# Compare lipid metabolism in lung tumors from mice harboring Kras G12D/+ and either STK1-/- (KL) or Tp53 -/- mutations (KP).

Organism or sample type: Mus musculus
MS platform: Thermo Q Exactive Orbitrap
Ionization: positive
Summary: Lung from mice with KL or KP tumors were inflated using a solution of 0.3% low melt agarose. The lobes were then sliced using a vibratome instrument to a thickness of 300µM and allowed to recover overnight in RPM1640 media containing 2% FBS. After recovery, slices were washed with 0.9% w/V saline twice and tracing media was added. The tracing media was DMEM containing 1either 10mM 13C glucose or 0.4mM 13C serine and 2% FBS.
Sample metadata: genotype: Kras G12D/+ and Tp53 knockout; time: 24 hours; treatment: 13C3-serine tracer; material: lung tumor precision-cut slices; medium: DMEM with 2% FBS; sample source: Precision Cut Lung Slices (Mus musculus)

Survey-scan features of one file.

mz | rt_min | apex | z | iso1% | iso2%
342.030 | 1.90 | 5.4e5 | - | - | -
300.946 | 1.92 | 1.7e6 | 1 | 8 | -
311.089 | 1.92 | 9.3e5 | - | - | -
407.095 | 1.92 | 6.4e5 | - | - | -
504.078 | 1.92 | 4.7e5 | - | - | -
363.098 | 1.93 | 9.1e5 | - | - | -
384.077 | 1.94 | 6.9e5 | - | - | -
390.994 | 1.94 | 6.8e5 | - | - | -
464.117 | 1.94 | 5.2e5 | - | - | -
292.960 | 1.97 | 9.8e5 | - | - | -
392.043 | 1.97 | 5.5e5 | - | - | -
456.966 | 1.98 | 5.3e5 | - | - | -
613.005 | 1.98 | 5.4e5 | - | - | -
295.115 | 1.99 | 5.6e5 | - | - | -
277.105 | 1.99 | 5.6e5 | - | - | -
538.969 | 1.99 | 4.6e5 | - | - | -
284.993 | 2.01 | 7.0e5 | - | - | -
448.999 | 2.01 | 5.7e5 | - | - | -
310.040 | 2.04 | 1.2e6 | - | - | -
313.105 | 2.08 | 6.2e5 | - | - | -
531.002 | 2.10 | 8.2e5 | - | - | -
299.089 | 2.11 | 6.6e5 | - | - | -
295.094 | 2.17 | 4.8e5 | - | - | -
279.121 | 2.18 | 5.3e5 | - | - | -
357.131 | 2.19 | 7.2e5 | - | - | -
267.120 | 2.20 | 4.9e5 | - | - | -
371.146 | 2.44 | 5.1e5 | - | - | -
344.985 | 2.52 | 8.2e5 | - | - | -
262.982 | 2.74 | 6.6e5 | - | - | -
297.131 | 2.76 | 4.9e5 | 1 | 15 | -
372.102 | 2.96 | 1.1e6 | - | - | -
334.186 | 3.77 | 9.7e5 | - | - | -
266.173 | 3.99 | 1.8e6 | 1 | 14 | -
336.202 | 4.30 | 1.2e6 | - | - | -
287.244 | 4.34 | 6.0e5 | - | - | -
375.214 | 4.37 | 2.1e6 | 1 | 21 | 2
317.211 | 4.37 | 1.4e6 | 1 | 20 | -
335.222 | 4.37 | 1.2e6 | 1 | 22 | -
299.201 | 4.37 | 5.9e5 | 1 | 20 | -
370.259 | 4.37 | 4.6e5 | 1 | 20 | -
318.191 | 4.37 | 1.3e6 | 1 | 16 | -
271.190 | 4.48 | 4.9e5 | 1 | 17 | -
734.570 | 4.57 | 7.2e5 | 1 | 42 | -
394.244 | 4.61 | 4.7e5 | 1 | 14 | -
399.199 | 4.65 | 6.6e5 | 1 | 19 | -
436.254 | 4.71 | 4.7e5 | 1 | 17 | -
378.212 | 4.75 | 2.9e6 | 1 | 18 | -
615.404 | 4.77 | 8.0e5 | 1 | 39 | -
317.172 | 4.79 | 7.4e5 | 1 | 16 | -
282.204 | 4.80 | 2.7e6 | 1 | 14 | -
362.217 | 4.82 | 2.4e6 | 1 | 18 | -
502.193 | 4.82 | 5.1e5 | 1 | 22 | -
341.232 | 4.85 | 7.5e5 | 1 | 19 | -
329.175 | 4.87 | 5.9e5 | 1 | 22 | -
452.249 | 4.88 | 2.4e6 | 1 | 19 | 3
341.157 | 4.92 | 7.6e5 | 1 | 15 | -
336.202 | 4.92 | 7.2e5 | - | - | -
327.228 | 4.95 | 6.2e5 | 1 | 16 | -
521.164 | 4.95 | 4.7e5 | 1 | 26 | -
516.209 | 4.96 | 3.2e6 | 1 | 27 | 7
343.188 | 4.96 | 7.2e5 | 1 | 14 | -
279.193 | 4.98 | 7.1e5 | 1 | 13 | -
365.230 | 4.98 | 4.5e5 | 1 | 18 | -
449.149 | 5.00 | 1.4e6 | 1 | 21 | -
466.175 | 5.00 | 1.0e6 | 1 | 21 | -
387.180 | 5.05 | 1.2e6 | 1 | 24 | -
383.167 | 5.06 | 1.5e6 | 1 | 18 | -
399.141 | 5.06 | 5.0e5 | 1 | 19 | -
616.463 | 5.08 | 4.7e5 | 1 | 33 | -
306.290 | 5.10 | 5.1e5 | 1 | 19 | -
586.416 | 5.15 | 5.5e5 | - | - | -
281.172 | 5.19 | 4.9e5 | 1 | 16 | -
263.201 | 5.21 | 9.0e5 | 1 | 19 | -
313.237 | 5.22 | 1.7e6 | 1 | 20 | -
269.175 | 5.22 | 6.9e5 | 1 | 17 | -
327.008 | 5.23 | 1.8e6 | 1 | 10 | 96
331.002 | 5.23 | 5.6e5 | 1 | 12 | -
674.505 | 5.23 | 5.3e5 | 1 | 38 | -
644.458 | 5.29 | 7.0e5 | 1 | 31 | -
295.227 | 5.38 | 5.6e5 | - | - | -
732.547 | 5.39 | 5.5e5 | 1 | 39 | 10
631.143 | 5.39 | 4.5e5 | 1 | 32 | -
626.187 | 5.40 | 4.7e5 | 1 | 29 | -
271.227 | 5.40 | 8.0e5 | 1 | 19 | -
285.242 | 5.40 | 7.8e5 | 1 | 20 | -
433.331 | 5.46 | 7.2e5 | 1 | 33 | -
702.500 | 5.47 | 8.2e5 | 1 | 37 | 8
383.279 | 5.48 | 5.1e5 | 1 | 24 | -
325.201 | 5.54 | 6.1e5 | 1 | 20 | -
344.280 | 5.58 | 1.2e6 | 1 | 21 | -
734.526 | 5.58 | 9.9e5 | 1 | 35 | 9
319.224 | 5.60 | 5.1e5 | 1 | 19 | -
690.499 | 5.60 | 1.4e6 | 1 | 33 | 7
387.193 | 5.61 | 2.3e6 | 1 | 20 | -
381.251 | 5.61 | 1.9e6 | 1 | 18 | 6
402.343 | 5.62 | 2.0e6 | 1 | 19 | -
321.240 | 5.62 | 4.6e5 | 1 | 24 | -
646.473 | 5.64 | 1.5e6 | 1 | 33 | 8
357.311 | 5.64 | 5.3e5 | - | - | -
685.583 | 5.65 | 2.1e6 | 1 | 41 | 8
279.232 | 5.65 | 1.9e6 | 1 | 20 | -
376.305 | 5.65 | 5.4e5 | 1 | 17 | -
458.181 | 5.65 | 4.9e5 | - | - | -
441.368 | 5.66 | 5.1e5 | 1 | 27 | -
332.279 | 5.67 | 2.7e6 | 1 | 19 | -
311.126 | 5.67 | 1.9e6 | 1 | 15 | -
297.242 | 5.67 | 1.9e6 | 1 | 18 | -
599.263 | 5.67 | 6.3e5 | - | - | -
270.315 | 5.67 | 2.5e6 | 1 | 23 | -
602.447 | 5.67 | 1.6e6 | 1 | 35 | 9
337.235 | 5.67 | 9.2e5 | 1 | 18 | -
594.160 | 5.68 | 2.4e6 | 1 | 32 | -
289.180 | 5.68 | 9.8e5 | - | - | -
271.274 | 5.70 | 2.4e6 | 1 | 16 | -
558.421 | 5.71 | 2.0e6 | 1 | 31 | 4
309.206 | 5.72 | 5.7e5 | 1 | 23 | -
253.216 | 5.73 | 4.1e6 | 1 | 18 | -
288.253 | 5.73 | 2.8e6 | 1 | 17 | -
293.209 | 5.74 | 5.3e6 | 1 | 14 | 5
294.206 | 5.74 | 1.6e6 | 1 | 18 | -
371.326 | 5.74 | 7.3e5 | 1 | 23 | -
309.182 | 5.74 | 7.2e5 | 1 | 19 | -
321.149 | 5.74 | 5.2e5 | 1 | 17 | -
388.305 | 5.74 | 1.1e6 | 1 | 18 | -
514.395 | 5.75 | 2.0e6 | 1 | 27 | 5
303.232 | 5.79 | 1.7e6 | 1 | 22 | -
470.369 | 5.80 | 1.8e6 | 1 | 24 | 4
343.225 | 5.80 | 6.3e5 | - | - | -
327.078 | 5.81 | 1.2e6 | 1 | 19 | -
572.437 | 5.84 | 6.7e5 | - | - | -
355.152 | 5.85 | 2.1e6 | 1 | 14 | -
328.215 | 5.85 | 2.0e6 | 1 | 15 | 6
426.342 | 5.85 | 1.7e6 | 1 | 19 | 6
333.170 | 5.85 | 5.4e5 | 1 | 15 | -
323.267 | 5.86 | 1.7e6 | 1 | 18 | -
375.290 | 5.86 | 4.6e5 | 2 | 52 | -
528.410 | 5.87 | 7.5e5 | 1 | 27 | 10
688.520 | 5.88 | 4.9e5 | 1 | 37 | -
291.195 | 5.89 | 3.4e6 | 1 | 20 | -
382.316 | 5.89 | 1.3e6 | 1 | 13 | 5
748.541 | 5.89 | 1.0e6 | 1 | 23 | -
331.188 | 5.89 | 7.4e5 | 1 | 24 | -
304.299 | 5.90 | 5.1e6 | 1 | 22 | 3
370.295 | 5.90 | 1.2e6 | 1 | 20 | -
644.494 | 5.90 | 1.1e6 | 1 | 33 | 10
724.451 | 5.90 | 7.9e5 | 1 | 31 | -
430.888 | 5.90 | 4.6e5 | - | - | -
600.468 | 5.91 | 2.1e6 | 1 | 31 | 6
355.284 | 5.91 | 1.4e6 | 1 | 21 | -
680.424 | 5.92 | 1.0e6 | 1 | 34 | -
279.195 | 5.92 | 8.6e5 | - | - | -
292.284 | 5.93 | 4.7e6 | 1 | 16 | -
556.442 | 5.93 | 3.9e6 | 1 | 26 | 5
377.197 | 5.93 | 3.6e6 | 1 | 16 | 5
297.240 | 5.93 | 2.2e6 | 1 | 15 | -
704.515 | 5.93 | 2.1e6 | 1 | 32 | 8
372.241 | 5.93 | 2.1e6 | 1 | 16 | 5
399.178 | 5.93 | 1.6e6 | 1 | 17 | -
286.293 | 5.93 | 1.4e6 | - | - | -
636.398 | 5.93 | 1.4e6 | 1 | 27 | -
484.384 | 5.93 | 8.4e5 | 1 | 26 | -
592.372 | 5.94 | 1.8e6 | 1 | 27 | 4
517.371 | 5.94 | 6.9e5 | 1 | 23 | -
548.346 | 5.95 | 3.2e6 | 1 | 24 | 4
407.336 | 5.95 | 1.4e6 | 1 | 24 | -
321.263 | 5.95 | 1.0e6 | 1 | 17 | -
480.271 | 5.95 | 9.3e5 | 1 | 23 | -
338.290 | 5.95 | 5.6e5 | 1 | 12 | -
660.489 | 5.96 | 3.5e6 | 1 | 33 | 7
465.249 | 5.96 | 3.4e6 | 1 | 20 | 4
429.318 | 5.96 | 2.4e6 | 1 | 24 | 3
399.241 | 5.96 | 1.6e6 | 1 | 18 | 4
443.205 | 5.96 | 1.6e6 | 1 | 17 | -
385.292 | 5.96 | 1.3e6 | 1 | 20 | -
473.345 | 5.96 | 1.2e6 | 1 | 24 | -
341.266 | 5.96 | 1.2e6 | 1 | 18 | -
440.358 | 5.96 | 9.7e5 | 1 | 20 | -
524.297 | 5.96 | 9.4e5 | 1 | 24 | -
443.267 | 5.96 | 7.9e5 | 1 | 22 | -
487.231 | 5.96 | 6.9e5 | 1 | 22 | -
459.179 | 5.97 | 5.9e5 | 1 | 22 | -
542.309 | 5.98 | 5.2e5 | 1 | 24 | -
299.258 | 5.99 | 1.2e6 | 1 | 20 | -
343.154 | 5.99 | 8.3e5 | 1 | 20 | -
365.136 | 6.00 | 4.9e5 | 1 | 27 | -
616.463 | 6.01 | 4.0e6 | 1 | 32 | 6
437.374 | 6.01 | 1.8e6 | 1 | 26 | -
341.305 | 6.01 | 8.9e5 | - | - | -
277.237 | 6.02 | 1.6e6 | 1 | 16 | -
396.332 | 6.02 | 7.4e5 | 1 | 16 | -
274.274 | 6.03 | 4.2e6 | 1 | 17 | -
269.247 | 6.03 | 1.6e6 | 1 | 18 | -
489.298 | 6.03 | 5.0e5 | - | - | -
335.165 | 6.04 | 1.3e6 | 1 | 20 | -
357.147 | 6.04 | 1.1e6 | 1 | 20 | 4
572.437 | 6.05 | 4.0e6 | 1 | 30 | 5
288.253 | 6.05 | 2.0e6 | 1 | 15 | -
414.321 | 6.05 | 6.6e5 | 1 | 27 | -
466.293 | 6.06 | 5.5e5 | 1 | 23 | -
335.279 | 6.09 | 4.7e5 | - | - | -
528.411 | 6.10 | 3.9e6 | 1 | 29 | 5
396.311 | 6.11 | 7.8e5 | 1 | 21 | -
307.263 | 6.12 | 6.7e5 | 1 | 19 | -
299.269 | 6.13 | 5.9e5 | 1 | 18 | -
546.309 | 6.15 | 3.4e6 | 1 | 25 | 5
564.319 | 6.15 | 1.3e6 | 1 | 26 | 5
586.301 | 6.15 | 1.2e6 | 1 | 26 | 5
484.384 | 6.15 | 3.7e6 | 1 | 27 | 6
321.240 | 6.15 | 7.4e5 | 1 | 18 | -
291.253 | 6.16 | 7.6e5 | 1 | 16 | -
489.298 | 6.17 | 4.4e6 | 1 | 23 | 3
511.280 | 6.17 | 9.1e5 | 1 | 22 | -
355.224 | 6.19 | 1.5e6 | 1 | 16 | -
417.336 | 6.21 | 1.2e6 | 1 | 24 | -
299.162 | 6.21 | 5.6e5 | 1 | 12 | -
454.389 | 6.21 | 4.7e5 | 1 | 28 | -
440.358 | 6.22 | 3.6e6 | 1 | 20 | 3
421.232 | 6.22 | 1.2e6 | 1 | 18 | -
289.154 | 6.22 | 2.0e6 | 1 | 11 | -
533.336 | 6.22 | 1.0e6 | 1 | 27 | -
383.204 | 6.23 | 1.2e6 | 1 | 18 | -
335.125 | 6.23 | 9.3e5 | 1 | 19 | -
361.222 | 6.24 | 4.8e6 | 1 | 20 | 2
313.143 | 6.24 | 2.2e6 | 1 | 20 | -
259.154 | 6.24 | 1.1e6 | 1 | 15 | -
378.248 | 6.24 | 4.7e5 | 1 | 17 | -
579.293 | 6.25 | 1.8e6 | 1 | 27 | 6
337.273 | 6.25 | 9.0e5 | - | - | -
619.285 | 6.25 | 6.2e5 | 1 | 30 | -
603.293 | 6.26 | 3.2e6 | 1 | 28 | 6
458.292 | 6.26 | 2.7e6 | 1 | 22 | -
476.303 | 6.26 | 2.4e6 | 1 | 21 | 3
498.285 | 6.26 | 1.6e6 | 1 | 20 | -
643.285 | 6.26 | 1.3e6 | 1 | 31 | -
304.289 | 6.26 | 1.3e6 | 1 | 18 | -
440.282 | 6.26 | 1.2e6 | 1 | 24 | -
627.292 | 6.26 | 1.2e6 | 1 | 25 | 7
597.303 | 6.26 | 8.8e5 | 1 | 31 | -
667.285 | 6.26 | 5.4e5 | 1 | 35 | -
621.303 | 6.27 | 1.8e6 | 1 | 30 | 8
361.273 | 6.27 | 1.7e6 | 1 | 22 | -
530.288 | 6.27 | 8.6e5 | 1 | 29 | -
552.270 | 6.27 | 8.4e5 | 1 | 28 | -
385.273 | 6.27 | 6.4e5 | 1 | 23 | -
645.303 | 6.27 | 5.1e5 | 1 | 39 | -
396.332 | 6.28 | 2.6e6 | 1 | 19 | 2
718.531 | 6.28 | 7.9e5 | 1 | 39 | 11
379.305 | 6.28 | 6.1e5 | 1 | 26 | -
339.157 | 6.29 | 9.5e5 | 1 | 14 | -
330.264 | 6.29 | 7.4e5 | 1 | 16 | -
492.308 | 6.29 | 7.2e5 | 1 | 27 | -
387.321 | 6.29 | 5.5e5 | 1 | 25 | -
440.337 | 6.29 | 5.4e5 | 1 | 27 | -
546.282 | 6.29 | 9.6e5 | 1 | 38 | 11
490.290 | 6.29 | 7.1e5 | 1 | 21 | -
474.309 | 6.29 | 5.8e5 | 1 | 24 | -
301.141 | 6.30 | 3.4e6 | 1 | 17 | -
332.279 | 6.30 | 5.4e5 | 1 | 16 | -
273.185 | 6.31 | 3.9e6 | 1 | 17 | -
281.247 | 6.31 | 6.8e5 | - | - | -
674.504 | 6.32 | 1.5e6 | 1 | 36 | 8
339.289 | 6.32 | 1.5e6 | 1 | 23 | -
596.355 | 6.33 | 2.3e6 | 1 | 29 | 6
371.164 | 6.33 | 6.0e5 | 1 | 20 | -
349.180 | 6.34 | 1.3e6 | 1 | 18 | -
638.402 | 6.34 | 5.4e5 | 1 | 35 | 10
344.225 | 6.34 | 5.4e5 | 1 | 20 | -
335.279 | 6.35 | 1.6e6 | 1 | 17 | -
352.305 | 6.35 | 1.2e6 | 1 | 16 | -
491.276 | 6.36 | 5.0e5 | 1 | 32 | -
630.478 | 6.37 | 2.7e6 | 1 | 30 | 7
539.276 | 6.37 | 9.1e5 | 1 | 27 | 6
557.287 | 6.37 | 7.7e5 | 1 | 30 | -
741.646 | 6.37 | 5.9e5 | 1 | 54 | 11
509.287 | 6.37 | 5.8e5 | 1 | 32 | -
579.269 | 6.37 | 5.1e5 | 1 | 30 | -
610.371 | 6.38 | 3.0e6 | 1 | 32 | 7
409.282 | 6.38 | 7.6e5 | - | - | -
530.288 | 6.39 | 1.8e6 | 1 | 29 | 6
430.375 | 6.40 | 1.6e6 | 1 | 19 | -
512.277 | 6.40 | 1.1e6 | 1 | 27 | 6
552.269 | 6.40 | 1.0e6 | 1 | 27 | -
586.452 | 6.42 | 3.7e6 | 1 | 31 | 6
308.279 | 6.42 | 7.0e5 | 1 | 17 | -
256.300 | 6.42 | 5.6e5 | 1 | 19 | -
291.253 | 6.43 | 2.4e6 | 1 | 18 | -
355.284 | 6.44 | 6.7e5 | 1 | 26 | -
416.337 | 6.46 | 3.6e6 | 1 | 24 | 3
299.306 | 6.46 | 1.1e6 | 1 | 19 | -
490.290 | 6.47 | 4.2e6 | 1 | 24 | 3
542.426 | 6.49 | 4.1e6 | 1 | 30 | 5
313.274 | 6.49 | 1.8e6 | 1 | 20 | -
655.316 | 6.49 | 1.1e6 | 1 | 32 | -
573.303 | 6.49 | 3.3e6 | 1 | 28 | 5
595.285 | 6.49 | 2.4e6 | 1 | 25 | 5
356.246 | 6.51 | 1.2e6 | 1 | 20 | -
383.184 | 6.51 | 6.6e5 | 1 | 20 | -
678.478 | 6.51 | 5.5e5 | 1 | 38 | 10
638.403 | 6.52 | 2.3e6 | 1 | 30 | 7
276.290 | 6.52 | 2.3e6 | 1 | 17 | -
281.245 | 6.52 | 1.2e6 | 1 | 15 | -
501.292 | 6.52 | 4.7e5 | 1 | 20 | -
498.282 | 6.54 | 6.1e5 | 1 | 45 | 35
426.261 | 6.55 | 4.6e5 | 1 | 25 | -
498.400 | 6.56 | 3.5e6 | 1 | 25 | 4
280.263 | 6.56 | 8.8e5 | 1 | 21 | -
524.298 | 6.56 | 1.6e6 | 1 | 29 | 7
298.274 | 6.56 | 1.0e6 | 1 | 19 | -
634.452 | 6.56 | 7.1e5 | 1 | 35 | -
516.306 | 6.57 | 2.0e6 | 1 | 23 | 4
542.324 | 6.60 | 6.0e5 | 1 | 33 | -
584.473 | 6.61 | 1.0e6 | 1 | 29 | 7
427.210 | 6.61 | 6.4e5 | 1 | 19 | -
303.289 | 6.62 | 3.8e6 | 1 | 19 | -
383.246 | 6.62 | 2.5e6 | 1 | 19 | 4
320.316 | 6.62 | 2.5e6 | 1 | 17 | -
467.277 | 6.62 | 1.8e6 | 1 | 25 | 4
485.287 | 6.62 | 1.7e6 | 1 | 22 | 4
405.228 | 6.62 | 1.2e6 | 1 | 21 | -
400.272 | 6.62 | 1.1e6 | 1 | 19 | 5
507.269 | 6.62 | 1.1e6 | 1 | 23 | -
620.403 | 6.62 | 7.4e5 | 1 | 28 | -
449.266 | 6.62 | 6.6e5 | 1 | 26 | -
454.374 | 6.63 | 3.1e6 | 1 | 24 | 6
540.447 | 6.63 | 2.2e6 | 1 | 28 | 5
258.243 | 6.63 | 6.5e5 | 1 | 15 | -
325.271 | 6.63 | 5.8e5 | 1 | 21 | -
501.376 | 6.63 | 4.5e5 | 1 | 20 | -
496.420 | 6.63 | 3.2e6 | 1 | 27 | 4
652.418 | 6.63 | 8.3e5 | 1 | 40 | -
459.266 | 6.63 | 4.5e5 | 1 | 24 | -
576.377 | 6.64 | 1.2e6 | 1 | 27 | -
590.426 | 6.64 | 8.4e5 | 1 | 28 | -
457.350 | 6.64 | 7.7e5 | 1 | 23 | -
471.236 | 6.64 | 6.2e5 | 1 | 25 | -
488.325 | 6.65 | 5.0e6 | 1 | 23 | 4
364.342 | 6.65 | 4.5e6 | 1 | 22 | 2
444.299 | 6.65 | 3.8e6 | 1 | 22 | 5
347.315 | 6.65 | 3.7e6 | 1 | 21 | -
408.368 | 6.65 | 3.5e6 | 1 | 24 | -
452.394 | 6.65 | 3.3e6 | 1 | 24 | 4
532.351 | 6.65 | 3.3e6 | 1 | 26 | 4
449.254 | 6.65 | 1.9e6 | 1 | 21 | 4
391.342 | 6.65 | 1.6e6 | 1 | 22 | -
552.329 | 6.65 | 4.6e5 | 1 | 23 | -
493.280 | 6.66 | 1.1e6 | 1 | 22 | -
351.298 | 6.66 | 9.9e5 | 1 | 20 | -
508.303 | 6.66 | 5.9e5 | 1 | 25 | -
427.272 | 6.66 | 4.7e5 | 1 | 21 | -
339.289 | 6.67 | 1.2e6 | 1 | 22 | -
500.277 | 6.67 | 7.9e5 | 1 | 30 | -
581.308 | 6.68 | 2.4e6 | 1 | 27 | 5
599.319 | 6.68 | 1.2e6 | 1 | 31 | 7
386.326 | 6.68 | 9.9e5 | 1 | 24 | -
621.301 | 6.68 | 8.4e5 | 1 | 30 | -
487.356 | 6.70 | 3.4e6 | 1 | 27 | 4
482.324 | 6.70 | 1.4e6 | 1 | 26 | -
655.316 | 6.70 | 6.5e5 | 1 | 40 | 13
410.347 | 6.70 | 2.5e6 | 1 | 19 | 2
363.196 | 6.70 | 7.4e5 | 1 | 20 | -
524.298 | 6.72 | 3.8e6 | 1 | 32 | 6
403.232 | 6.72 | 3.0e6 | 1 | 23 | 3
329.159 | 6.72 | 1.3e6 | 1 | 15 | -
546.400 | 6.72 | 1.0e6 | 1 | 30 | -
546.280 | 6.72 | 6.8e5 | 1 | 35 | -
361.222 | 6.72 | 5.7e5 | 1 | 20 | -
385.178 | 6.72 | 5.5e5 | 1 | 20 | -
527.308 | 6.72 | 5.1e5 | 1 | 20 | -
570.340 | 6.72 | 5.1e5 | 1 | 29 | -
442.353 | 6.73 | 1.8e6 | 1 | 26 | -
517.329 | 6.73 | 9.5e5 | 1 | 24 | -
372.347 | 6.73 | 5.6e5 | 1 | 23 | -
397.331 | 6.75 | 1.0e6 | 1 | 28 | -
669.444 | 6.75 | 8.5e5 | 1 | 37 | 10
532.280 | 6.75 | 5.1e5 | - | - | -
688.416 | 6.76 | 1.9e6 | 1 | 35 | 7
272.258 | 6.76 | 6.6e5 | 1 | 19 | -
366.321 | 6.78 | 1.2e6 | 1 | 19 | -
445.308 | 6.78 | 1.1e6 | 1 | 21 | -
349.295 | 6.79 | 1.3e6 | 1 | 20 | -
502.374 | 6.79 | 9.6e5 | 1 | 27 | -
644.494 | 6.79 | 5.7e5 | 1 | 39 | -
533.285 | 6.79 | 4.9e5 | - | - | -
511.303 | 6.80 | 7.0e5 | 1 | 24 | -
493.293 | 6.80 | 6.6e5 | - | - | -
283.263 | 6.80 | 4.6e5 | 1 | 20 | -
452.277 | 6.81 | 2.2e6 | 1 | 23 | 5
314.324 | 6.81 | 5.6e5 | - | - | -
559.324 | 6.83 | 2.2e6 | 1 | 26 | 5
542.322 | 6.83 | 3.2e6 | 1 | 28 | -
313.321 | 6.83 | 2.8e6 | - | - | -
508.303 | 6.83 | 4.8e5 | 1 | 27 | -
600.468 | 6.84 | 1.0e6 | 1 | 30 | 7
332.321 | 6.85 | 1.7e6 | 1 | 19 | -
568.340 | 6.86 | 4.1e6 | 1 | 29 | 5
566.322 | 6.86 | 2.8e6 | 1 | 29 | -
454.329 | 6.86 | 7.6e5 | 1 | 22 | -
452.313 | 6.86 | 6.2e5 | 1 | 22 | -
590.322 | 6.86 | 5.8e5 | - | - | -
448.342 | 6.87 | 4.2e6 | 1 | 31 | 4
